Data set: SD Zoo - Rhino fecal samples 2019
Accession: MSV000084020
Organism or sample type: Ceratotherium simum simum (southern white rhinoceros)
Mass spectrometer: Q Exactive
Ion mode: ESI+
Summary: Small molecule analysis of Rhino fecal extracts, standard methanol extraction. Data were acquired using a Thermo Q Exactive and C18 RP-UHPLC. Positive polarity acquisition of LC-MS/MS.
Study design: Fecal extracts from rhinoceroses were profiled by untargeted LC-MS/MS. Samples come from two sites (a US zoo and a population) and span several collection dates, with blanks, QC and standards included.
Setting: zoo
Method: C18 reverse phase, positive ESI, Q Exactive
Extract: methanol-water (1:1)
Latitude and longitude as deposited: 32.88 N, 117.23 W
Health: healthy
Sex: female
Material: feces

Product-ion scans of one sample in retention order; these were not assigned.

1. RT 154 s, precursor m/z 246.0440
56.965 Th, 6
83.953 Th, 4
86.097 Th, 13
91.866 Th, 4
205.017 Th, 34
223.028 Th, 100
241.038 Th, 56

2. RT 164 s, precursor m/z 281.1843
138.135 Th, 4
167.911 Th, 4
263.070 Th, 7
281.184 Th, 100

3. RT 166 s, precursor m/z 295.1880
70.065 Th, 6
72.081 Th, 7
89.931 Th, 5
105.093 Th, 5
220.960 Th, 4
277.145 Th, 6
278.175 Th, 16
279.342 Th, 5
295.189 Th, 100

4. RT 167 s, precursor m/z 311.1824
61.995 Th, 6
66.009 Th, 6
237.091 Th, 10
265.086 Th, 40
311.184 Th, 100

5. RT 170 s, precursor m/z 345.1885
72.997 Th, 5
86.096 Th, 10
193.980 Th, 6
204.063 Th, 16
224.782 Th, 7
345.189 Th, 100

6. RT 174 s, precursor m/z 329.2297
98.096 Th, 6
122.004 Th, 8
123.044 Th, 8
191.101 Th, 7
238.121 Th, 7
241.104 Th, 6
246.764 Th, 8
250.211 Th, 7
283.122 Th, 9
301.133 Th, 13
311.091 Th, 8
319.143 Th, 10
329.228 Th, 100

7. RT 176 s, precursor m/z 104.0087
58.066 Th, 4
60.987 Th, 12
78.997 Th, 22
79.054 Th, 2
84.960 Th, 5
95.049 Th, 4
97.008 Th, 100
99.003 Th, 8

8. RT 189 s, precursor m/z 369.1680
84.088 Th, 4
112.023 Th, 5
172.020 Th, 4
369.168 Th, 100

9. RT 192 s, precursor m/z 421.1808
54.903 Th, 3
57.955 Th, 3
70.065 Th, 3
104.097 Th, 3
107.085 Th, 3
125.096 Th, 5
151.968 Th, 3
189.113 Th, 8
233.076 Th, 100
234.081 Th, 6
249.092 Th, 4
251.087 Th, 10
337.158 Th, 5
355.170 Th, 4
383.165 Th, 30
384.166 Th, 6
401.174 Th, 21

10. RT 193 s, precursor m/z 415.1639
171.033 Th, 2
209.048 Th, 4
227.059 Th, 28
245.070 Th, 100
246.074 Th, 5
263.080 Th, 43
415.165 Th, 25

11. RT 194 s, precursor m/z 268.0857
56.965 Th, 3
81.070 Th, 2
107.049 Th, 8
145.065 Th, 2
171.033 Th, 6
189.043 Th, 5
209.049 Th, 6
227.059 Th, 50
245.070 Th, 100
246.074 Th, 5
249.091 Th, 2
263.080 Th, 34
264.084 Th, 3

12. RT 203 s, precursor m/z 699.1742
91.869 Th, 5
120.880 Th, 3
249.044 Th, 8
299.096 Th, 5
307.065 Th, 4
325.075 Th, 43
326.079 Th, 7
343.086 Th, 38
344.089 Th, 6
361.096 Th, 4
365.140 Th, 3
369.064 Th, 100
369.109 Th, 7
370.067 Th, 11
387.075 Th, 86
388.077 Th, 7
